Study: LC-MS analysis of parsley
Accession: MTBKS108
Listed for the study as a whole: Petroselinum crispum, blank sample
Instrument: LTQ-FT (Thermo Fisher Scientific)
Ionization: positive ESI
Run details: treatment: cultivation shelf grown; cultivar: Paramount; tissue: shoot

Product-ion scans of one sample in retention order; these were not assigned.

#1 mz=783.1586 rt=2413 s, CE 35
#	Ion m/z	Relative
1	287.0959	347
2	288.0848	234
3	329.0448	59
4	330.0862	64
5	517.3489	63
6	518.1742	77
7	519.2481	47
8	535.1699	535
9	536.1487	999
10	537.2438	285
11	560.3657	46
12	578.1234	81
13	766.1517	113
14	767.2931	50

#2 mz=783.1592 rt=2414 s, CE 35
#	Ion m/z	Relative
1	287.0712	348
2	329.1020	62
3	353.2308	12
4	395.2313	16
5	449.1551	20
6	499.2740	12
7	517.1517	84
8	535.1306	999
9	559.2485	37
10	577.1473	52
11	747.2710	20
12	765.1664	44

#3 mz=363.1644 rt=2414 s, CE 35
#	Ion m/z	Relative
1	155.0057	10
2	183.0112	93
3	200.9523	43
4	327.1656	31
5	345.0986	999

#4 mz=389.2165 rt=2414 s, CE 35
#	Ion m/z	Relative
1	121.0283	40
2	131.0613	10
3	133.0076	13
4	135.0989	18
5	149.0348	67
6	163.0296	56
7	173.1696	62
8	191.1474	226
9	209.0379	999
10	226.8733	368
11	353.2421	13
12	371.3151	21
13	372.3174	13

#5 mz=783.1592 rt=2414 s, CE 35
#	Ion m/z	Relative
1	287.1402	318
2	288.1615	27
3	329.1136	60
4	353.2481	13
5	395.1245	11
6	449.1806	18
7	517.1573	91
8	518.1745	14
9	535.1638	999
10	536.2944	100
11	559.2633	44
12	577.1131	50
13	747.2023	27
14	765.1364	72

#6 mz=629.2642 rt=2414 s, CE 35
#	Ion m/z	Relative
1	288.9341	187
2	306.8203	197
3	417.2596	247
4	422.2194	194
5	435.1080	999
6	446.8030	108
7	452.8790	945
8	465.1242	423
9	466.4740	122
10	482.9836	653
11	584.3896	100
12	593.3804	195
13	610.4700	454
14	611.2072	452

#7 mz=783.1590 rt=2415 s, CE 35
#	Ion m/z	Relative
1	287.0795	335
2	329.1066	48
3	395.1252	14
4	449.1622	18
5	499.2641	12
6	517.1516	85
7	535.1109	999
8	559.2526	24
9	577.1519	42
10	747.2110	14
11	765.0363	38

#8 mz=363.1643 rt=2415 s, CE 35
#	Ion m/z	Relative
1	182.9752	79
2	201.0281	36
3	327.2710	28
4	345.1441	999

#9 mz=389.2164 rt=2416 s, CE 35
#	Ion m/z	Relative
1	121.1151	37
2	133.0483	15
3	135.1084	22
4	147.1163	12
5	149.0001	83
6	163.1084	51
7	173.1213	58
8	191.0822	212
9	209.1243	999
10	227.0815	306
11	370.9912	76
12	372.2309	22

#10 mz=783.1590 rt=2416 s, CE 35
#	Ion m/z	Relative
1	287.0354	308
2	288.1603	19
3	329.1588	59
4	395.1381	17
5	449.0922	16
6	499.1457	13
7	517.1827	81
8	535.1845	999
9	536.2379	74
10	559.2876	32
11	577.0570	53
12	747.2070	29
13	765.1470	54

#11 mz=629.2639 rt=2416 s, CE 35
#	Ion m/z	Relative
1	304.9649	140
2	306.9148	156
3	417.1449	346
4	434.4940	191
5	435.2596	833
6	447.0879	266
7	453.0631	999
8	464.9695	586
9	482.3788	130
10	483.0773	714
11	496.4396	152
12	593.2325	137
13	610.4424	421
14	611.2620	612

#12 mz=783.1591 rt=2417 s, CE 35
#	Ion m/z	Relative
1	287.0535	335
2	311.1728	11
3	329.0956	59
4	353.2402	14
5	395.2323	18
6	449.1362	18
7	499.2234	16
8	517.1758	81
9	535.1392	999
10	559.1334	27
11	577.1544	39
12	625.2924	11
13	747.2292	20
14	765.2766	46

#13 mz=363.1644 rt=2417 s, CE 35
#	Ion m/z	Relative
1	182.9987	82
2	201.0984	32
3	327.2585	26
4	345.0944	999

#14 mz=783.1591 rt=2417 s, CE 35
#	Ion m/z	Relative
1	287.1110	332
2	288.2057	29
3	329.1282	70
4	449.1465	18
5	499.2819	14
6	517.1796	94
7	535.1750	999
8	536.2593	79
9	559.1918	39
10	577.0861	48
11	729.2219	13
12	747.2227	29
13	765.1665	70
14	766.2028	13

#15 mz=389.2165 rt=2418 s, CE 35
#	Ion m/z	Relative
1	120.9347	30
2	134.9324	14
3	149.0538	75
4	163.1787	54
5	173.1481	57
6	191.1402	208
7	209.1238	999
8	226.9745	341
9	343.0330	12
10	345.1985	12
11	353.2356	12
12	370.2568	28
13	371.1612	84
14	372.2038	37

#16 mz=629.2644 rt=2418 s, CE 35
#	Ion m/z	Relative
1	289.0078	146
2	304.9023	105
3	306.9719	116
4	417.1710	193
5	435.0036	981
6	447.0649	169
7	452.9268	999
8	465.2413	275
9	483.1227	491
10	496.3983	114
11	585.0176	107
12	592.9636	111
13	610.5125	348
14	611.2392	342

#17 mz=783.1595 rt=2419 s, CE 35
#	Ion m/z	Relative
1	287.1219	375
2	329.2433	61
3	353.1997	12
4	395.2267	15
5	449.2463	23
6	499.1105	10
7	517.2020	59
8	535.2380	999
9	559.2325	28
10	577.1158	50
11	625.2731	10
12	747.1985	17
13	765.2025	41

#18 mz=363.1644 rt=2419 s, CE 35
#	Ion m/z	Relative
1	155.1119	13
2	165.0738	12
3	182.9800	115
4	200.8695	56
5	327.2021	25
6	345.1101	999

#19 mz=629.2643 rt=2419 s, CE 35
#	Ion m/z	Relative
1	288.9598	148
2	305.0273	136
3	306.9850	249
4	417.1545	242
5	434.4672	109
6	435.1955	853
7	447.3005	140
8	452.9781	999
9	465.0425	463
10	482.9345	798
11	593.1124	139
12	609.9776	139
13	610.6546	227
14	611.3038	546

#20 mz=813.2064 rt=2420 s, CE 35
#	Ion m/z	Relative
1	271.1074	783
2	317.2436	10
3	433.2335	999
4	475.1458	11
5	519.2349	90
6	565.1909	77
7	595.1526	148
8	637.1669	81
9	651.2684	81
10	663.2375	32
11	681.2053	966
12	727.2928	112
13	769.3813	25
14	795.3528	25

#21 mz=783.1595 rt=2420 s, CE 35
#	Ion m/z	Relative
1	287.0744	370
2	288.1797	27
3	329.2120	73
4	395.1876	13
5	449.1464	17
6	499.2108	16
7	517.1757	112
8	535.1574	999
9	536.1723	79
10	559.1981	43
11	577.1453	53
12	747.2081	25
13	765.2047	69
14	766.2267	17

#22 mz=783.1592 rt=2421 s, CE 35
#	Ion m/z	Relative
1	287.0980	423
2	311.1946	12
3	329.0981	77
4	353.0898	13
5	395.1405	11
6	449.2041	23
7	499.1272	18
8	517.1655	90
9	535.1499	999
10	559.1674	21
11	577.2292	45
12	625.3242	11
13	747.1757	15
14	765.0148	66

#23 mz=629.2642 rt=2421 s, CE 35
#	Ion m/z	Relative
1	288.9879	231
2	305.1579	144
3	307.0828	106
4	417.3296	258
5	435.1585	999
6	447.0916	185
7	452.9953	958
8	465.0444	348
9	482.9103	627
10	496.3974	108
11	585.3578	72
12	592.7822	98
13	610.4327	266
14	611.3264	554

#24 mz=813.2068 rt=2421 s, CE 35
#	Ion m/z	Relative
1	271.1104	798
2	317.1190	30
3	433.2154	976
4	475.2835	26
5	519.2034	125
6	565.3050	159
7	595.1801	128
8	637.1276	93
9	651.2554	74
10	663.2541	36
11	681.1835	999
12	727.2216	136
13	769.2779	27
14	795.3875	32

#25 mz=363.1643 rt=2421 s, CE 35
#	Ion m/z	Relative
1	164.9862	17
2	182.9705	87
3	200.8212	56
4	325.2387	23
5	327.2581	28
6	345.1336	999

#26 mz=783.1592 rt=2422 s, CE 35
#	Ion m/z	Relative
1	287.0778	406
2	288.1238	74
3	329.1602	64
4	449.1566	18
5	499.2565	17
6	517.2141	107
7	518.2347	26
8	535.1785	999
9	536.2181	195
10	559.2552	46
11	577.1215	56
12	747.1310	23
13	765.2090	70
14	766.3185	25

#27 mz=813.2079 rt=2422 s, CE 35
#	Ion m/z	Relative
1	271.1854	713
2	317.2779	33
3	433.1568	892
4	475.2839	37
5	519.1808	86
6	565.2151	225
7	595.1262	125
8	637.2454	63
9	651.2953	79
10	663.2548	25
11	681.2150	999
12	727.2303	123
13	769.3770	24
14	795.2499	31

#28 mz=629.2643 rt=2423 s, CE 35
#	Ion m/z	Relative
1	288.9093	167
2	306.8650	163
3	417.2432	397
4	435.2123	950
5	447.2341	230
6	453.0869	999
7	464.9414	364
8	466.7812	134
9	482.9033	791
10	496.2859	212
11	585.3147	112
12	593.0667	121
13	610.4833	383
14	611.2911	548

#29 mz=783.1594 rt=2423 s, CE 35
#	Ion m/z	Relative
1	287.1537	512
2	311.0919	15
3	329.1442	74
4	353.1277	10
5	395.1736	33
6	449.1071	14
7	499.1656	24
8	517.2516	124
9	535.1209	999
10	559.2966	40
11	577.1322	58
12	747.1407	24
13	764.4158	12
14	765.3671	65

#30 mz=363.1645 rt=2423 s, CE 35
#	Ion m/z	Relative
1	183.0378	109
2	200.9157	69
3	327.2122	33
4	345.0922	999
